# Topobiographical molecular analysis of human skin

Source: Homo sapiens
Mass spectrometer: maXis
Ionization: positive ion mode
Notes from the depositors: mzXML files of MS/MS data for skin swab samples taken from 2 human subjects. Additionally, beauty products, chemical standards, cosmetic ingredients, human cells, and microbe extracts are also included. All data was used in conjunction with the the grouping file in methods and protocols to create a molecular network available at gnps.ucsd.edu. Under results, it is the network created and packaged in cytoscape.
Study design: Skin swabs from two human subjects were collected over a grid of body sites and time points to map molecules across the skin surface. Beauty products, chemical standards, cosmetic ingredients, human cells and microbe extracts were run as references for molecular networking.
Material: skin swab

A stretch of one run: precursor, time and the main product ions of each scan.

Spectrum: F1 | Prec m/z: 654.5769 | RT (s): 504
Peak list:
	191.1045  9
	193.1052  8
	215.1065  9
	263.1718  8
	283.2658  8
	291.1947  9
	307.2380  8
	313.3116  8
	325.2910  10
	336.8093  9
	337.1035  100
	338.1051  56
	339.1129  14
	351.2655  8
	413.2322  8
	479.2807  10
	519.4163  9
	652.4652  12

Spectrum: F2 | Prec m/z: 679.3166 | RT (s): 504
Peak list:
	136.1217  4
	231.1964  6
	276.8836  4
	283.2591  5
	337.1024  62
	338.1049  11
	365.1351  100
	366.1403  39
	367.1406  8
	397.2090  5
	419.9833  4
	550.3193  4
	677.4514  5

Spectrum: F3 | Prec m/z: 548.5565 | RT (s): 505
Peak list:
	171.1026  38
	173.1347  38
	179.1463  38
	225.0880  36
	231.1934  38
	239.2376  55
	241.1870  38
	261.7095  36
	282.2779  50
	295.2273  58
	300.2919  100
	301.3003  56
	309.1788  45
	337.1174  64
	488.4523  36
	531.5356  39
	545.4202  39
	545.4604  36

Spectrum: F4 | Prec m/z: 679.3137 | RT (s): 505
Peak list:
	88.9504  5
	111.0820  5
	144.0827  5
	169.1084  5
	199.0634  5
	297.8863  6
	325.1260  6
	327.7557  5
	337.1028  85
	338.1067  24
	339.1136  7
	364.0243  5
	365.1363  100
	366.1375  43
	459.1340  5
	675.4904  8
	677.4555  8
	677.4977  5

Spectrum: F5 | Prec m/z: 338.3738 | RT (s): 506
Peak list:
	128.1078  33
	136.1147  24
	149.1303  35
	156.1439  27
	167.1413  23
	177.1633  40
	184.1695  39
	191.1826  25
	193.1905  28
	207.2104  26
	217.1145  25
	282.2805  27
	283.2836  26
	291.2660  29
	303.2934  36
	321.3160  100
	322.3144  35
	336.2330  32

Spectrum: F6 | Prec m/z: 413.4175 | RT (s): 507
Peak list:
	107.0845  11
	119.0830  13
	121.1021  13
	129.0719  12
	145.0996  15
	159.1151  14
	161.1335  15
	173.1293  13
	175.1452  14
	177.1306  13
	215.1771  9
	231.1735  16
	235.2416  13
	241.1938  10
	255.2073  10
	395.3663  100
	396.3717  26
	411.3593  35

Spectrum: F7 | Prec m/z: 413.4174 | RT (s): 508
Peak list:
	91.0551  11
	105.0708  24
	117.0680  19
	119.0855  20
	131.0860  13
	145.1020  13
	159.1177  29
	161.1294  15
	177.1275  29
	199.1474  11
	231.1752  13
	255.2125  19
	273.2223  11
	301.1370  16
	353.3172  14
	395.3666  100
	396.3723  41
	411.3623  71

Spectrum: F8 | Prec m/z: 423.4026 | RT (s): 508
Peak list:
	105.0739  16
	107.0835  23
	109.1017  18
	119.0848  17
	121.1028  17
	145.1001  17
	147.1160  26
	159.1134  16
	175.1483  17
	193.1570  16
	203.1792  22
	205.1970  28
	217.1979  18
	219.1732  42
	327.2672  100
	328.2716  25
	339.2674  33
	340.2751  16

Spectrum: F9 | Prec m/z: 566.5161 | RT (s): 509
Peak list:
	97.0752  26
	97.0987  28
	99.0402  23
	139.1494  30
	159.1120  28
	195.1053  24
	219.1214  27
	251.1519  37
	257.2606  24
	301.7111  29
	313.2089  26
	313.3105  42
	325.1837  48
	326.2994  24
	549.4315  100
	550.4463  33
	563.4253  56
	564.4180  28

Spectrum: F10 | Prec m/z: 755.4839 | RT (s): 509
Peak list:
	115.1163  6
	208.1502  7
	214.1633  6
	231.1722  5
	231.1994  9
	272.1989  11
	282.7105  6
	313.6982  5
	317.1978  5
	321.1978  6
	337.1013  5
	347.2301  6
	365.1366  100
	366.1408  35
	367.1350  6
	429.2716  7
	463.3174  6
	645.8616  7

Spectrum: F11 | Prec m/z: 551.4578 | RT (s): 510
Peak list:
	115.1127  31
	173.1532  58
	231.1976  23
	272.6957  19
	277.2180  25
	295.2242  44
	447.2902  20
	539.9080  86
	540.4120  100
	540.9164  31
	541.4219  22
	542.3915  66
	542.9009  46
	548.4257  50
	548.5043  44
	548.9283  85
	549.4269  37
	549.5049  37

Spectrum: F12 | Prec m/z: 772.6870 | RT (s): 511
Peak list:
	105.0328  35
	121.0642  43
	123.1206  33
	191.1026  38
	230.9213  35
	280.2519  36
	309.1996  35
	351.2169  33
	371.2438  35
	382.1104  35
	395.3643  38
	397.2405  50
	457.2886  44
	610.4991  44
	755.5909  100
	756.5861  86
	769.6213  36
	770.5381  38

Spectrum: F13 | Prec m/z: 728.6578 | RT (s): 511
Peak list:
	107.0845  27
	116.0804  44
	133.0838  42
	165.1295  29
	169.1937  28
	172.1158  28
	177.1128  51
	203.1461  28
	265.1703  29
	337.1017  66
	489.3524  28
	670.4160  28
	711.5588  100
	712.5707  70
	713.5617  45
	717.5305  32
	725.5016  31
	726.5607  35

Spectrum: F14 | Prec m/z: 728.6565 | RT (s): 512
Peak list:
	91.0725  18
	131.0750  21
	177.1104  34
	200.1195  20
	250.1507  21
	297.3099  18
	309.1938  28
	319.2011  19
	327.2014  21
	337.1025  55
	385.3705  27
	675.4784  22
	703.7960  21
	711.5560  100
	712.5620  97
	713.5625  21
	725.5730  28
	726.5114  22

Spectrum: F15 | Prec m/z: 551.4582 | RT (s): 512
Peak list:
	115.1103  16
	173.1528  39
	214.1600  16
	231.1912  25
	233.1767  19
	243.1709  23
	270.2169  16
	299.2371  20
	429.2835  16
	539.9140  71
	540.4119  69
	540.9160  35
	542.3851  54
	542.8910  60
	548.4244  68
	548.9271  100
	549.3697  17
	549.4279  47

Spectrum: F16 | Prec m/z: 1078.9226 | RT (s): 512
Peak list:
	115.1094  62
	117.0916  53
	147.1200  55
	195.1024  50
	200.8571  55
	232.2102  47
	247.1752  50
	355.0017  53
	365.1242  100
	475.2625  68
	477.0327  53
	489.3357  50
	630.4065  57
	767.4541  47
	1041.5615  47
	1051.5574  60
	1068.1868  60
	1076.7976  40

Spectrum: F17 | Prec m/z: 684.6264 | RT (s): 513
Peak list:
	133.0876  9
	177.1104  34
	221.1400  14
	233.0808  9
	265.1601  11
	293.2001  9
	309.1881  14
	340.7179  10
	341.3407  15
	365.1439  14
	367.1450  12
	423.3600  10
	510.4350  9
	650.4584  14
	667.5358  100
	668.5381  26
	669.5428  19
	681.4530  15

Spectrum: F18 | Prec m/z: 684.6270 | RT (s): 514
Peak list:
	125.0989  17
	133.0864  21
	221.1343  22
	245.1366  24
	253.2838  24
	337.1090  41
	341.3372  27
	365.1470  22
	366.1388  40
	367.1453  19
	393.2253  18
	407.3621  33
	415.2569  32
	418.2012  17
	667.5338  100
	668.5373  45
	681.5468  22
	682.5687  23

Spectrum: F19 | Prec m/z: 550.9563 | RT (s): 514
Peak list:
	115.1134  26
	117.0902  31
	173.1552  24
	241.1918  30
	243.1755  25
	251.1936  22
	269.7195  33
	300.2905  20
	356.7843  24
	539.9127  71
	540.4150  45
	542.3932  22
	542.8885  24
	547.4210  21
	548.4252  81
	548.4973  31
	548.9276  100
	549.4285  33

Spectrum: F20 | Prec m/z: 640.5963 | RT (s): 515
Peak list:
	133.0861  18
	177.1138  21
	221.1349  10
	240.1768  8
	319.2147  9
	327.1998  9
	341.3450  13
	342.3419  8
	371.2289  29
	372.2285  12
	385.3733  17
	579.5096  10
	589.4678  10
	605.4974  8
	623.5090  100
	624.5156  58
	625.5107  36
	638.5059  9

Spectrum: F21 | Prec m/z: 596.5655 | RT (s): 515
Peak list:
	133.0853  13
	141.1164  10
	175.1184  11
	177.1178  19
	197.0657  12
	223.1327  11
	239.1395  10
	265.1661  29
	281.1284  11
	327.1981  35
	328.2118  16
	405.3587  11
	407.3868  14
	536.4617  12
	543.3270  11
	579.4825  100
	580.4838  48
	581.4932  18

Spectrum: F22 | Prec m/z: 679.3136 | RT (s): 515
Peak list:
	283.2609  4
	337.1041  52
	338.1102  16
	365.1357  100
	366.1392  17
	367.1420  8
	676.6086  5

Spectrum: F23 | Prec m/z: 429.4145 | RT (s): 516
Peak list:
	91.0563  24
	105.0735  21
	115.0492  21
	131.0887  36
	133.1022  21
	135.0844  21
	135.1167  36
	142.0784  21
	146.0752  21
	148.1177  21
	161.0995  36
	175.1120  24
	188.1201  21
	202.1243  22
	225.1688  23
	393.3566  27
	411.3543  100
	427.2908  25

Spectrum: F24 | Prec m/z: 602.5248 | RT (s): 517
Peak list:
	111.1265  34
	114.1370  39
	141.1053  31
	203.0299  34
	206.1469  40
	212.2377  36
	226.1361  31
	239.0406  33
	261.1085  100
	269.7244  34
	284.3107  40
	307.2636  39
	365.1340  87
	366.1412  60
	557.3002  36
	599.4417  33
	599.5325  34
	600.4426  88

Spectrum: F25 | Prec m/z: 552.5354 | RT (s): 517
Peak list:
	117.0938  5
	133.0057  4
	133.0852  16
	135.9779  4
	177.1124  17
	221.1368  6
	265.1598  8
	272.1956  4
	283.0851  4
	283.1736  31
	341.3380  7
	342.3454  5
	345.2544  5
	385.3619  13
	491.4279  4
	535.4536  100
	536.4602  52
	537.4565  8

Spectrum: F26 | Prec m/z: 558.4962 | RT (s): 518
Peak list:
	121.0971  74
	133.1020  71
	155.1046  90
	173.1582  87
	209.1497  81
	221.1380  81
	253.1062  77
	265.2079  97
	266.1931  100
	282.1091  68
	303.2327  68
	311.1432  68
	403.2632  68
	407.3221  74
	472.8427  68
	544.3372  68
	555.3915  84
	556.4553  81

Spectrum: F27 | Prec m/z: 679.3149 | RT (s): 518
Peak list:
	141.1148  4
	209.1152  5
	227.2046  6
	233.1749  4
	239.1053  4
	337.1039  49
	338.1081  20
	365.1356  100
	366.1365  23
	384.2356  5
	425.3505  4
	427.3006  6
	479.3983  4

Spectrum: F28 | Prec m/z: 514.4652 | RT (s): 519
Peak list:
	105.0716  55
	119.0817  52
	121.1103  48
	153.0931  50
	163.0716  55
	178.1128  48
	193.1257  100
	209.1232  52
	259.1554  59
	271.2616  50
	277.1022  68
	290.2117  52
	341.3164  52
	365.1359  57
	406.7446  50
	495.4425  48
	511.4627  50
	512.3354  48

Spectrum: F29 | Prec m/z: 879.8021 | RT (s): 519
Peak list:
	127.1486  6
	255.1793  8
	274.3157  8
	319.3086  6
	337.0994  9
	371.2594  9
	375.2083  7
	451.3542  100
	452.3574  34
	453.3723  9
	469.3629  16
	471.3749  7
	533.3878  7
	534.3839  9
	705.4487  7
	876.5155  7
	877.5920  10
	878.1469  7

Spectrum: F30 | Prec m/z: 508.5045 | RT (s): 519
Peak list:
	111.1146  4
	133.0862  29
	175.1103  4
	177.1113  11
	221.1386  7
	239.1516  35
	240.1496  5
	297.3153  5
	341.3430  12
	385.3710  5
	403.3747  5
	447.4132  5
	463.3873  5
	477.8628  4
	491.4300  100
	492.4343  66
	493.4343  8
	505.3936  4
